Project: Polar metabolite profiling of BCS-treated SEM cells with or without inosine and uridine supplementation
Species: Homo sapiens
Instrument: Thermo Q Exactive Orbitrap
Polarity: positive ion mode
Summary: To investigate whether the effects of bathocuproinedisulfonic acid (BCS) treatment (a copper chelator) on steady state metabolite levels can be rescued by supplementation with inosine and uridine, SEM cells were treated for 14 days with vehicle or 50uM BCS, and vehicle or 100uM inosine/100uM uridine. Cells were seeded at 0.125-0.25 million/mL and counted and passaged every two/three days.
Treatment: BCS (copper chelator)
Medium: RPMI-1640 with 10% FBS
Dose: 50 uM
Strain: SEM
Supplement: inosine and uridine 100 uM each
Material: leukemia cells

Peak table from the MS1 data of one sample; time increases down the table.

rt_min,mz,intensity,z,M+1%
4.67,681.482,9.2e4,-,-
4.67,736.431,8.7e4,-,-
4.67,760.459,8.1e4,-,-
4.69,606.368,1.2e5,2,56
4.71,118.081,1.7e5,-,-
4.73,71.939,1.4e5,-,-
4.73,156.029,7.8e4,-,-
4.77,431.093,3.3e5,-,-
4.77,275.076,1.7e5,-,-
4.77,413.952,1.6e5,-,-
4.78,413.773,1.9e5,-,-
4.78,108.044,1.9e5,-,-
4.78,132.097,1.6e5,-,-
4.78,260.076,1.4e5,-,-
4.78,628.381,1.3e5,2,68
4.78,545.036,8.2e4,-,-
4.78,702.539,7.9e4,-,-
4.78,245.076,7.0e4,-,-
4.80,528.074,7.8e5,1,26
4.80,720.587,1.1e5,-,-
4.80,154.050,9.7e4,-,-
4.82,535.092,3.7e5,-,-
4.82,287.087,2.5e5,-,-
4.82,228.098,2.1e5,-,-
4.82,144.065,2.0e5,-,-
4.82,345.086,1.3e5,-,-
4.82,242.066,1.2e5,-,-
4.82,718.536,1.1e5,-,-
4.82,398.976,1.1e5,-,-
4.82,203.081,9.6e4,-,-
4.82,329.061,9.1e4,-,-
4.82,621.438,8.7e4,-,-
4.82,277.102,8.4e4,-,-
4.82,188.092,8.3e4,-,-
4.82,168.065,7.9e4,-,-
4.84,219.097,7.5e5,1,11
4.84,231.097,4.7e5,-,-
4.84,301.048,4.0e5,-,-
4.84,146.980,2.8e5,-,-
4.84,289.072,2.4e5,-,-
4.84,262.092,2.0e5,-,-
4.84,91.107,2.0e5,-,-
4.84,173.128,1.5e5,-,-
4.84,138.122,1.3e5,-,-
4.84,775.601,1.2e5,-,-
4.84,84.508,1.1e5,-,-
4.84,506.256,9.7e4,-,-
4.84,230.066,9.2e4,-,-
4.84,227.139,8.8e4,-,-
4.84,158.081,5.7e4,-,-
4.86,144.982,7.5e5,-,-
4.86,162.076,4.6e5,-,-
4.86,488.358,2.4e5,-,-
4.86,71.939,2.3e5,-,-
4.86,459.069,2.0e5,-,-
4.86,560.046,1.6e5,-,-
4.86,216.086,1.6e5,-,-
4.86,584.356,1.5e5,-,-
4.86,560.326,1.4e5,-,-
4.86,492.985,1.3e5,-,-
4.86,147.092,1.2e5,-,-
4.86,719.576,1.1e5,-,-
4.86,537.192,1.1e5,-,-
4.86,433.330,9.5e4,-,-
4.86,835.602,9.3e4,-,-
4.86,432.279,8.6e4,-,-
4.86,533.387,8.4e4,-,-
4.86,171.076,8.0e4,-,-
4.86,290.240,7.8e4,-,-
4.86,832.584,7.0e4,-,-
4.86,361.124,6.7e4,-,-
4.88,283.038,4.0e5,-,-
4.88,112.050,2.3e5,-,-
4.88,206.066,2.0e5,-,-
4.88,773.586,1.4e5,-,-
4.88,476.306,1.1e5,-,-
4.88,227.102,1.0e5,-,-
4.88,296.097,9.7e4,-,-
4.88,297.134,9.7e4,-,-
4.88,368.264,9.6e4,-,-
4.88,368.425,8.8e4,-,-
4.88,468.388,8.8e4,-,-
4.90,123.092,2.7e5,-,-
4.90,118.090,2.1e5,-,-
4.90,118.090,1.6e5,-,-
4.90,388.253,1.6e5,-,-
4.90,203.062,1.3e5,-,-
4.90,158.045,1.3e5,-,-
4.90,650.467,1.3e5,-,-
4.90,230.175,1.2e5,-,-
4.90,273.071,1.2e5,-,-
4.90,87.399,9.7e4,-,-
4.90,111.055,9.5e4,-,-
4.90,188.055,9.3e4,-,-
4.90,194.085,9.0e4,-,-
4.90,216.196,8.8e4,-,-
4.90,277.199,7.6e4,-,-
4.92,131.081,2.9e5,-,-
4.92,90.547,1.5e5,-,-
4.92,665.464,1.2e5,-,-
4.92,119.085,1.1e5,-,-
4.92,179.064,1.1e5,-,-
4.92,203.055,1.1e5,-,-
4.92,403.118,1.0e5,-,-
4.92,162.112,9.7e4,-,-
4.92,830.905,8.7e4,-,-
4.92,512.415,8.0e4,-,-
4.94,164.092,1.6e5,-,-
4.94,163.148,7.2e4,-,-
4.96,156.065,2.0e5,-,-
4.96,380.984,1.3e5,-,-
4.96,217.118,1.2e5,-,-
4.96,447.346,9.0e4,-,-
4.96,745.591,7.2e4,-,-
4.96,84.620,6.3e4,-,-
4.96,218.102,6.3e4,-,-
4.98,201.087,4.0e5,-,-
4.98,246.068,1.8e5,-,-
4.98,163.071,1.5e5,-,-
4.98,190.107,1.3e5,-,-
4.98,247.088,1.2e5,-,-
4.98,294.115,9.5e4,-,-
4.98,502.244,9.3e4,-,-
4.98,87.623,8.7e4,-,-
4.98,368.315,8.6e4,-,-
4.98,155.045,6.7e4,-,-
5.00,482.404,1.8e5,-,-
5.00,614.483,1.1e5,-,-
5.02,156.066,2.0e5,-,-
5.02,144.102,9.7e4,-,-
5.02,766.534,9.3e4,-,-
5.02,269.211,8.5e4,-,-
5.02,545.036,6.2e4,-,-
5.02,552.044,5.9e4,-,-
5.03,367.004,2.2e5,-,-
5.03,156.079,1.9e5,-,-
5.03,283.175,1.4e5,-,-
5.03,158.076,1.3e5,-,-
5.03,381.170,1.0e5,-,-
5.03,157.078,9.7e4,-,-
5.03,224.076,9.6e4,-,-
5.03,276.088,8.9e4,-,-
5.03,798.632,8.3e4,-,-
5.03,228.232,7.9e4,-,-
5.03,392.119,7.6e4,-,-
5.05,140.044,4.4e5,-,-
5.05,107.065,2.2e5,-,-
5.05,146.060,2.0e5,-,-
5.05,159.092,1.4e5,-,-
5.05,156.078,1.2e5,-,-
5.05,350.326,1.1e5,-,-
5.05,156.020,1.1e5,-,-
5.05,151.058,9.9e4,-,-
5.05,132.081,8.4e4,-,-
5.05,111.059,7.6e4,-,-
5.05,187.071,7.2e4,-,-
5.07,71.939,2.1e5,-,-
5.07,172.067,1.4e5,-,-
5.07,103.039,1.3e5,-,-
5.07,837.617,1.1e5,-,-
5.07,215.131,1.1e5,-,-
5.07,137.071,8.6e4,-,-
5.07,152.047,7.8e4,-,-
5.07,282.116,7.5e4,-,-
5.09,157.071,2.5e5,-,-
5.09,127.073,2.5e5,-,-
5.09,173.056,2.0e5,-,-
5.09,118.065,1.6e5,-,-
5.09,190.071,1.4e5,-,-
5.09,164.055,1.2e5,-,-
5.09,198.104,1.2e5,-,-
5.09,147.080,1.1e5,-,-
5.09,72.050,1.0e5,-,-
5.09,150.052,9.3e4,-,-
5.09,336.023,7.8e4,-,-
5.09,382.999,7.2e4,-,-
5.11,815.465,1.1e5,-,-
5.11,780.587,1.0e5,-,-
5.11,205.082,7.5e4,-,-
5.11,800.614,7.0e4,-,-
5.11,174.112,6.7e4,-,-
5.13,189.074,4.3e5,-,-
5.13,155.075,1.8e5,-,-
5.13,424.363,1.1e5,-,-
5.13,171.076,8.8e4,-,-
5.13,160.097,6.6e4,-,-
5.15,192.138,1.9e5,-,-
5.15,353.324,1.1e5,-,-
5.15,248.093,1.0e5,-,-
5.15,461.206,9.2e4,-,-
5.15,170.081,9.0e4,-,-
5.17,138.055,1.9e5,-,-
5.17,144.081,9.8e4,-,-
5.17,274.274,8.2e4,-,-
5.17,240.152,7.9e4,-,-
5.17,791.624,7.8e4,-,-
5.17,155.107,7.1e4,-,-
5.19,371.315,1.2e5,-,-
5.19,328.109,1.2e5,-,-
5.19,251.046,9.2e4,-,-
5.19,312.126,6.8e4,-,-
5.21,204.087,6.2e5,-,-
5.21,364.989,5.9e5,-,-
5.21,168.011,2.9e5,-,-
5.21,119.085,1.8e5,-,-
5.21,398.010,1.3e5,-,-
5.21,256.263,8.3e4,-,-
5.21,346.979,6.8e4,-,-
5.23,125.071,1.7e5,-,-
5.23,113.023,1.3e5,-,-
5.23,570.457,1.1e5,-,-
5.23,577.413,9.1e4,-,-
5.23,319.065,9.1e4,-,-
5.23,368.264,8.8e4,-,-
5.23,419.113,8.6e4,-,-
5.25,203.139,7.6e5,-,-
5.25,237.196,2.6e5,-,-
5.25,120.061,1.5e5,-,-
5.25,163.112,1.0e5,-,-
5.25,305.268,1.0e5,-,-
5.25,548.504,9.4e4,-,-
5.25,217.118,8.4e4,-,-
5.25,237.169,7.6e4,-,-
5.25,766.532,7.4e4,-,-
5.25,84.620,6.0e4,-,-
5.25,242.211,6.0e4,-,-
5.26,337.031,1.0e5,-,-
5.26,280.162,8.8e4,-,-
5.26,254.211,7.0e4,-,-
5.28,86.060,1.4e5,-,-
5.28,526.431,1.4e5,-,-
5.28,314.146,1.1e5,-,-
5.28,773.622,8.3e4,-,-
5.30,602.001,1.0e5,-,-
5.30,294.154,7.6e4,-,-
5.32,351.010,2.0e5,-,-
5.32,160.060,1.5e5,-,-
5.32,518.033,1.3e5,-,-
5.32,208.169,1.3e5,-,-
5.32,235.081,9.4e4,-,-
5.32,204.142,8.5e4,-,-
5.32,278.104,8.1e4,-,-
5.34,708.487,1.4e5,-,-
5.34,120.030,1.2e5,-,-
5.34,198.043,8.3e4,-,-
5.34,276.088,7.8e4,-,-
5.34,835.603,7.7e4,-,-
5.34,718.537,6.6e4,-,-
5.36,83.060,7.9e5,-,-
5.36,244.093,8.9e4,-,-
5.38,442.037,7.4e5,-,-
5.38,167.081,3.0e5,-,-
5.38,295.211,1.5e5,-,-
5.38,432.279,1.2e5,-,-
5.38,101.071,1.1e5,-,-
5.38,393.288,1.1e5,-,-
5.38,122.081,9.3e4,-,-
5.38,217.082,9.2e4,-,-
5.38,294.054,8.0e4,-,-
5.38,658.509,6.4e4,-,-
5.38,155.045,6.2e4,-,-
5.40,288.088,2.4e5,-,-
5.40,120.061,1.9e5,-,-
5.40,422.337,1.5e5,-,-
5.40,476.306,9.1e4,-,-
5.40,396.198,8.2e4,-,-
5.40,95.060,8.1e4,-,-
5.40,707.540,7.8e4,-,-
5.40,356.279,6.0e4,-,-
5.42,72.044,6.0e5,-,-
5.42,159.076,3.3e5,-,-
5.42,576.410,2.5e5,-,-
5.42,498.027,1.6e5,-,-
5.42,85.028,1.5e5,-,-
5.42,813.682,1.2e5,-,-
5.42,250.109,1.1e5,-,-
5.42,202.180,9.8e4,-,-
5.42,144.085,8.1e4,-,-
5.44,305.102,2.2e5,-,-
5.44,134.081,2.2e5,-,-
5.44,794.603,2.0e5,-,-
5.44,144.138,1.9e5,-,-
5.44,200.184,1.0e5,-,-
5.44,322.295,9.9e4,-,-
5.44,719.576,8.0e4,-,-
5.44,445.177,6.1e4,-,-
5.46,148.097,3.0e5,-,-
5.46,173.165,2.0e5,-,-
5.46,158.117,1.7e5,-,-
5.46,130.061,1.6e5,-,-
5.46,103.052,1.4e5,-,-
5.46,775.638,1.2e5,-,-
5.46,681.482,1.2e5,-,-
5.46,150.112,1.0e5,-,-
5.46,496.938,7.6e4,-,-
5.46,459.988,6.9e4,-,-
5.46,800.614,6.6e4,-,-
5.48,141.066,4.3e5,-,-
5.48,290.268,1.2e5,-,-
5.48,297.134,1.1e5,-,-
5.48,390.119,1.1e5,-,-
5.48,400.305,1.1e5,-,-
5.48,368.315,9.6e4,-,-
5.48,614.482,8.6e4,-,-
5.48,380.336,8.6e4,-,-
5.48,354.248,8.1e4,-,-
5.48,745.592,7.6e4,-,-
5.48,129.066,5.6e4,-,-
5.50,138.076,8.3e5,-,-
5.50,119.081,4.6e5,-,-
5.50,155.154,1.3e5,-,-
5.50,277.200,8.1e4,-,-
5.50,144.102,5.8e4,-,-
5.52,129.102,4.3e5,-,-
5.52,214.071,2.9e5,-,-
5.52,816.643,8.0e4,-,-
5.52,274.274,7.3e4,-,-
5.52,191.143,5.6e4,-,-
5.53,382.134,1.2e5,-,-
5.53,168.065,7.0e4,-,-
5.55,74.060,3.0e5,-,-
5.55,425.287,1.6e5,-,-
5.55,319.081,1.2e5,-,-
5.55,213.087,7.7e4,-,-
5.55,484.254,7.4e4,-,-
5.55,448.233,6.9e4,-,-
5.55,146.154,6.9e4,-,-
5.55,183.102,6.2e4,-,-
5.57,104.070,4.7e5,-,-
5.57,320.078,4.4e5,-,-
5.57,122.070,1.9e5,-,-
5.57,302.067,1.4e5,-,-
5.57,161.092,9.5e4,-,-
5.57,137.071,5.8e4,-,-
5.59,239.066,6.6e4,-,-
5.61,130.086,2.5e5,-,-
5.61,233.065,1.3e5,-,-
5.61,428.384,1.1e5,-,-
5.61,175.043,1.0e5,-,-
5.61,216.196,8.2e4,-,-
5.61,203.055,7.4e4,-,-
5.61,240.152,6.9e4,-,-
5.63,548.010,5.0e5,1,22
5.63,294.115,9.4e4,-,-
5.63,448.976,8.6e4,-,-
5.65,90.055,5.9e5,-,-
5.65,185.165,2.1e5,-,-
5.65,120.061,1.7e5,-,-
5.65,172.116,8.5e4,-,-
5.65,269.211,8.0e4,-,-
5.67,240.050,1.7e5,-,-
5.67,166.071,1.4e5,-,-
5.67,120.101,1.1e5,-,-
5.67,230.066,8.4e4,-,-
5.67,211.180,8.0e4,-,-
5.67,153.066,6.6e4,-,-
5.67,381.171,6.3e4,-,-
5.67,155.045,5.4e4,-,-
5.69,294.081,5.5e5,-,-
5.69,152.057,5.1e5,-,-
5.69,210.061,4.7e5,-,-
5.69,276.071,4.2e5,-,-
5.69,232.081,3.7e5,-,-
5.69,410.073,3.1e5,-,-
5.69,428.083,3.0e5,-,-
5.69,215.066,1.7e5,-,-
5.69,366.066,1.3e5,-,-
5.69,200.164,1.2e5,-,-
5.69,258.060,1.2e5,-,-
5.69,164.055,1.2e5,-,-
5.69,409.077,8.7e4,-,-
5.69,112.087,7.7e4,-,-
5.69,248.076,7.4e4,-,-
5.69,718.536,7.1e4,-,-
5.69,770.602,6.8e4,-,-
5.71,182.190,3.9e5,-,-
5.71,338.088,1.9e5,-,-
5.71,319.094,1.1e5,-,-
5.71,232.042,1.1e5,-,-
5.71,118.090,7.6e4,-,-
5.71,133.079,7.5e4,-,-
5.71,518.257,7.5e4,-,-
5.71,277.199,6.4e4,-,-
5.73,156.029,2.7e5,-,-
5.73,205.118,1.7e5,-,-
5.73,224.101,1.4e5,-,-
5.73,142.123,1.3e5,-,-
5.73,451.936,1.1e5,-,-
5.73,337.104,9.5e4,-,-
5.73,745.556,7.8e4,-,-
5.73,380.336,7.7e4,-,-
5.73,353.324,7.6e4,-,-
5.73,76.088,6.2e4,-,-
5.73,319.065,5.6e4,-,-
5.75,146.045,3.3e5,-,-
5.75,156.102,3.2e5,-,-
5.75,134.117,2.1e5,-,-
5.75,459.988,8.5e4,-,-
5.75,222.086,7.4e4,-,-
5.75,235.100,7.1e4,-,-
